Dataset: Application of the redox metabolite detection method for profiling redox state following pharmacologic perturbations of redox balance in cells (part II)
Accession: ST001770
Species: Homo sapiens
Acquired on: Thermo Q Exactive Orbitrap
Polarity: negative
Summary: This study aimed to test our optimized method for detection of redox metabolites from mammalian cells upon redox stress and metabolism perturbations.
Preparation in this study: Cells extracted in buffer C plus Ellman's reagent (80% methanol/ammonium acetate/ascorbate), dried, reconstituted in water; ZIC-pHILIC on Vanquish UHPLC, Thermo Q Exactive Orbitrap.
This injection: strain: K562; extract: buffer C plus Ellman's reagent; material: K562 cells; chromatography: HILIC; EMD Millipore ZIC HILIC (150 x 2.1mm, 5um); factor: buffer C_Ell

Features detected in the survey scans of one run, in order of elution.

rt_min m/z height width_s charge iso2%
12.25 91.022 8.2e5 24 - -
12.25 288.987 6.9e5 10 1 4
12.25 124.017 2.3e5 17 - -
12.25 579.946 1.6e5 10 1 -
12.25 310.969 1.3e5 10 - -
12.25 187.098 7.1e4 17 - -
12.25 339.011 6.4e4 10 - -
12.27 678.989 1.0e5 15 1 -
12.29 154.015 8.9e5 15 1 -
12.29 339.993 6.8e5 22 - -
12.29 212.989 1.5e5 22 - -
12.29 216.919 1.4e5 26 - -
12.29 125.024 1.3e5 35 - -
12.29 142.015 1.0e5 17 - -
12.29 601.927 1.0e5 12 - -
12.29 205.036 1.0e5 13 - -
12.29 821.978 8.7e4 13 - -
12.29 700.972 8.5e4 20 - -
12.29 463.005 7.2e4 10 - -
12.29 123.009 6.7e4 20 - -
12.31 503.946 3.3e5 21 1 -
12.33 216.981 1.1e6 15 1 -
12.33 604.071 6.1e5 14 - -
12.33 251.470 6.0e5 16 2 -
12.33 402.012 2.7e5 20 - -
12.33 163.025 9.8e4 26 - -
12.33 537.935 9.4e4 14 - -
12.33 310.979 8.7e4 24 - -
12.33 406.994 7.8e4 8 - -
12.33 213.002 7.8e4 24 - -
12.33 521.958 6.6e4 11 1 -
12.33 552.999 6.1e4 10 - -
12.33 843.956 5.7e4 9 - -
12.35 301.532 7.2e4 12 - -
12.36 191.029 2.1e5 17 - -
12.36 191.012 1.9e5 9 - -
12.36 207.015 1.4e5 17 - -
12.36 294.994 8.8e4 15 - -
12.36 137.025 7.4e4 24 - -
12.36 170.997 6.5e4 11 - -
12.36 231.000 6.1e4 20 - -
12.40 106.996 8.0e5 39 - -
12.40 78.959 3.4e5 13 - -
12.40 605.074 1.2e5 13 1 -
12.40 252.469 5.9e4 16 - -
12.44 121.030 9.4e5 28 - -
12.44 360.971 5.0e5 29 - -
12.44 112.012 1.1e5 26 - -
12.44 169.098 8.9e4 26 - -
12.44 390.982 6.6e4 16 - -
12.44 601.937 6.0e4 16 - -
12.45 369.000 4.3e5 25 1 5
12.47 94.981 1.0e6 39 - -
12.47 304.079 1.9e5 11 1 -
12.47 118.952 8.8e4 17 - -
12.47 402.047 8.7e4 10 - -
12.47 83.014 7.0e4 13 - -
12.47 251.042 6.6e4 11 - -
12.47 172.025 6.1e4 13 - -
12.51 115.077 4.2e5 263 - -
12.51 131.083 3.1e5 17 - -
12.51 100.986 2.4e5 152 - -
12.51 367.053 8.3e4 9 - -
12.51 189.004 7.7e4 9 - -
12.54 458.949 1.8e5 18 - -
12.54 288.918 1.1e5 39 - -
12.54 158.944 8.5e4 13 - -
12.58 286.920 2.5e5 53 - -
12.58 244.997 2.0e5 13 - -
12.58 122.968 1.1e5 17 - -
12.58 154.062 9.1e4 33 - -
12.58 423.092 7.3e4 11 - -
12.58 261.150 6.6e4 6 - -
12.58 75.045 5.7e4 70 - -
12.58 220.147 5.6e4 14 - -
12.62 78.959 2.9e5 24 - -
12.62 94.993 1.9e5 83 - -
12.62 306.986 1.3e5 6 - -
12.62 194.947 1.2e5 20 - -
12.62 239.060 1.1e5 12 - -
12.62 98.025 9.9e4 17 - -
12.62 247.010 8.6e4 6 - -
12.62 220.972 7.0e4 7 - -
12.62 362.994 6.6e4 7 - -
12.62 113.061 6.2e4 24 - -
12.65 89.025 4.1e5 234 - -
12.65 461.904 1.4e5 11 - -
12.65 176.936 1.2e5 26 - -
12.65 325.934 9.7e4 7 - -
12.65 332.961 9.4e4 7 - -
12.65 411.996 7.1e4 15 - -
12.65 281.969 7.1e4 7 - -
12.69 91.022 1.0e6 39 - -
12.69 422.088 4.8e5 10 - -
12.69 198.017 3.7e5 17 - -
12.69 109.007 2.6e5 17 - -
12.69 395.969 1.3e5 33 - -
12.69 399.011 1.3e5 22 - -
12.69 235.942 1.2e5 7 - -
12.69 177.092 1.1e5 109 - -
12.69 319.942 9.5e4 7 - -
12.69 261.150 8.8e4 7 - -
12.72 135.986 4.9e5 20 - -
12.72 98.490 4.0e5 13 - -
12.72 168.984 2.2e5 20 - -
12.72 138.986 2.2e5 20 - -
12.72 419.966 2.0e5 13 - -
12.72 420.959 1.9e5 9 1 -
12.72 223.028 1.1e5 7 - -
12.72 480.931 1.1e5 7 - -
12.72 434.928 1.0e5 9 - -
12.72 500.973 9.0e4 7 - -
12.72 506.993 8.9e4 7 - -
12.72 639.942 8.8e4 13 1 -
12.72 314.906 8.7e4 7 - -
12.76 458.903 9.9e5 50 1 63
12.76 107.991 8.6e5 17 - -
12.76 136.994 7.2e5 17 - -
12.76 538.921 1.7e5 14 - -
12.76 253.944 1.6e5 15 - -
12.76 437.905 1.4e5 15 - -
12.76 257.966 1.3e5 16 - -
12.76 456.910 1.1e5 7 - -
12.76 256.237 1.1e5 7 - -
12.76 371.066 1.0e5 7 - -
12.80 219.969 1.1e6 24 - -
12.80 317.946 7.2e5 17 1 -
12.80 198.061 5.8e5 11 - -
12.80 198.003 5.8e5 17 - -
12.80 167.989 2.4e5 17 - -
12.80 440.945 2.3e5 16 - -
12.80 227.202 2.2e5 9 - -
12.80 259.022 1.1e5 7 - -
12.80 527.957 1.1e5 13 - -
12.80 336.888 9.2e4 7 - -
12.83 317.937 1.4e5 11 - -
12.83 297.912 1.2e5 7 - -
12.83 281.969 1.1e5 7 - -
12.83 557.866 1.1e5 7 - -
12.83 633.924 1.0e5 11 - -
12.83 130.087 9.7e4 161 - -
12.83 532.905 8.9e4 9 1 -
12.87 169.992 5.5e5 30 - -
12.87 259.961 2.7e5 22 - -
12.87 226.018 1.7e5 5 - -
12.87 182.010 1.5e5 37 - -
12.87 288.918 1.1e5 27 - -
12.87 415.923 9.1e4 20 - -
12.87 229.958 8.9e4 7 - -
12.87 482.979 8.7e4 7 - -
12.87 220.972 7.1e4 10 - -
12.87 308.058 6.8e4 7 - -
12.87 462.896 6.6e4 7 - -
12.91 80.965 2.7e5 76 - -
12.91 339.928 1.7e5 12 - -
12.91 193.024 1.5e5 24 - -
12.91 96.960 1.2e5 33 - -
12.91 241.217 1.2e5 8 - -
12.91 184.986 9.5e4 24 - -
12.91 250.948 8.3e4 7 - -
12.91 293.937 6.4e4 10 - -
12.91 388.945 5.9e4 7 - -
12.91 221.965 5.8e4 7 - -
12.93 325.933 7.1e4 11 - -
12.94 116.983 4.3e5 11 - -
12.94 337.042 2.1e5 12 - -
12.94 112.988 1.0e5 11 - -
12.94 212.003 8.7e4 33 - -
12.94 314.906 7.3e4 7 - -
12.98 271.473 2.5e5 17 - -
12.98 134.047 1.1e5 144 - -
13.01 601.011 4.0e5 11 1 -
13.01 78.959 2.4e5 17 - -
13.01 442.018 1.8e5 22 - -
13.01 622.995 1.3e5 11 1 -
13.01 698.991 1.3e5 10 - -
13.01 402.996 1.2e5 15 1 -
13.01 135.045 9.3e4 157 - -
13.01 641.934 9.2e4 15 - -
13.01 158.127 7.3e4 129 - -
13.01 130.051 7.2e4 162 - -
13.01 92.022 6.1e4 345 - -
13.01 169.015 6.0e4 13 - -
13.01 168.991 5.7e4 24 - -
13.03 543.951 5.0e5 26 - -
13.05 172.025 3.0e5 22 - -
13.05 503.981 6.3e4 16 - -
13.05 323.029 5.8e4 12 - -
13.09 125.025 2.3e5 26 - -
13.09 94.993 2.0e5 22 - -
13.09 544.954 1.5e5 22 - -
13.09 559.932 1.4e5 20 1 -
13.09 113.025 1.2e5 24 - -
13.09 545.951 9.8e4 23 - -
13.11 565.934 7.3e4 28 - -
13.12 81.046 9.5e4 223 - -
13.12 118.005 8.2e4 76 - -
13.12 392.048 7.4e4 22 - -
13.14 361.042 3.5e5 13 - -
13.16 101.061 1.8e5 358 - -
